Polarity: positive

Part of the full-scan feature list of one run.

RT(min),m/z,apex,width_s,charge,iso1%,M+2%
0.33,122.925,1.2e5,1,-,-,-
0.33,290.850,9.4e4,1,-,-,-
0.33,494.817,6.2e4,1,-,-,-
0.33,426.828,6.2e4,1,-,-,-
0.33,190.913,6.1e4,1,-,-,-
0.33,510.789,5.9e4,1,-,-,-
0.33,258.903,5.4e4,1,-,-,-
0.33,410.853,4.1e4,1,-,-,-
0.33,225.026,3.9e4,1,-,-,-
0.33,442.802,3.8e4,1,-,-,-
0.33,216.017,3.2e4,1,-,-,-
0.33,478.841,3.2e4,1,-,-,-
0.33,526.765,2.8e4,1,-,-,-
0.33,390.951,2.8e4,1,-,-,-
0.34,251.036,2.7e5,2,-,-,-
0.34,235.059,8.5e4,2,-,-,-
0.34,255.896,7.0e4,1,-,-,-
0.34,231.991,6.5e4,2,-,-,-
0.34,212.853,1.0e5,1,-,-,-
0.34,239.921,5.6e4,2,-,-,-
0.34,196.880,5.4e4,1,-,-,-
0.34,181.962,3.1e4,1,-,-,-
0.34,213.077,2.6e4,2,-,-,-
0.35,296.069,4.7e5,1,1,6,5
0.35,201.936,1.3e5,2,-,-,-
0.35,175.122,1.2e6,1,1,6,-
0.35,222.031,2.7e5,1,-,-,-
0.35,364.910,5.3e4,2,-,-,-
0.35,206.057,4.7e4,2,-,-,-
0.35,158.093,4.6e4,1,-,-,-
0.35,358.189,4.3e4,1,1,11,-
0.35,203.054,4.1e4,1,-,-,-
0.35,280.095,3.3e4,2,-,-,-
0.36,184.076,1.6e6,2,1,4,1
0.36,258.113,9.2e5,2,1,6,-
0.36,104.108,6.7e5,2,1,4,-
0.36,348.936,5.2e4,1,1,6,20
0.36,137.072,4.5e4,2,-,-,-
0.36,156.078,3.4e4,1,-,-,-
0.36,290.149,2.9e4,1,-,-,-
0.36,110.071,2.6e4,1,-,-,-
0.36,162.115,1.3e6,2,1,6,-
0.36,130.051,1.7e5,2,1,4,-
0.36,291.133,8.8e4,2,-,-,-
0.36,148.060,5.4e4,2,1,5,-
0.36,527.077,4.4e4,2,1,12,7
0.36,298.995,2.9e4,2,-,-,-
0.36,511.103,2.6e4,2,1,10,-
0.37,98.985,7.7e4,2,-,-,-
0.37,489.122,7.1e4,2,1,12,-
0.37,118.088,2.1e5,2,1,4,-
0.38,132.079,2.5e6,2,1,5,-
0.38,203.153,3.8e5,2,-,-,-
0.38,465.056,2.4e5,2,1,12,12
0.38,287.249,2.4e5,2,-,-,-
0.38,90.056,1.3e5,2,1,2,-
0.38,584.168,1.0e5,2,1,17,9
0.38,449.084,5.5e4,2,1,13,9
0.38,146.118,3.5e4,2,-,-,-
0.38,132.346,3.2e4,1,-,-,-
0.38,288.249,3.0e4,2,1,9,-
0.38,114.067,2.7e4,2,-,-,-
0.38,427.103,4.2e5,2,1,12,8
0.38,116.071,6.9e4,2,1,5,-
0.38,568.193,4.9e4,2,1,17,4
0.38,298.055,3.5e4,2,-,-,-
0.39,134.119,9.0e4,2,1,7,-
0.39,144.103,7.5e4,2,1,6,-
0.40,230.097,8.8e4,2,1,13,-
0.40,186.107,4.5e4,2,-,-,-
0.40,136.062,3.3e4,2,-,-,-
0.40,348.072,3.1e4,3,-,-,-
0.41,160.136,2.1e5,2,-,-,-
0.41,176.127,2.6e4,3,1,8,-
0.43,177.959,6.5e4,9,-,-,-
0.48,204.126,1.7e5,3,1,8,1
0.51,136.062,3.2e4,3,-,-,-
0.51,160.134,5.5e4,3,-,-,-
0.52,84.961,8.0e5,1,-,-,-
0.52,298.046,8.4e4,2,-,-,-
0.52,97.992,6.7e4,1,-,-,-
0.54,113.034,7.8e4,2,-,-,-
0.54,348.069,5.3e4,1,-,-,-
0.54,186.112,3.4e4,2,-,-,-
0.54,205.101,3.3e4,1,-,-,-
0.54,112.050,5.3e4,2,-,-,-
0.54,192.159,3.1e4,2,-,-,-
0.54,324.058,3.0e4,2,-,-,-
0.55,361.181,3.2e4,2,1,17,-
0.55,169.035,1.0e5,2,-,-,-
0.55,174.992,1.0e5,3,1,4,-
0.55,219.020,8.9e4,2,1,5,-
0.55,188.024,2.6e4,3,1,7,-
0.56,204.123,9.4e5,2,1,8,1
0.57,123.056,1.8e6,2,1,5,-
0.57,150.059,6.9e4,2,1,5,-
0.58,133.033,1.8e5,2,-,-,-
0.59,324.044,2.9e4,2,1,10,-
0.59,308.090,3.7e4,3,1,11,6
0.59,265.023,2.8e4,3,1,9,-
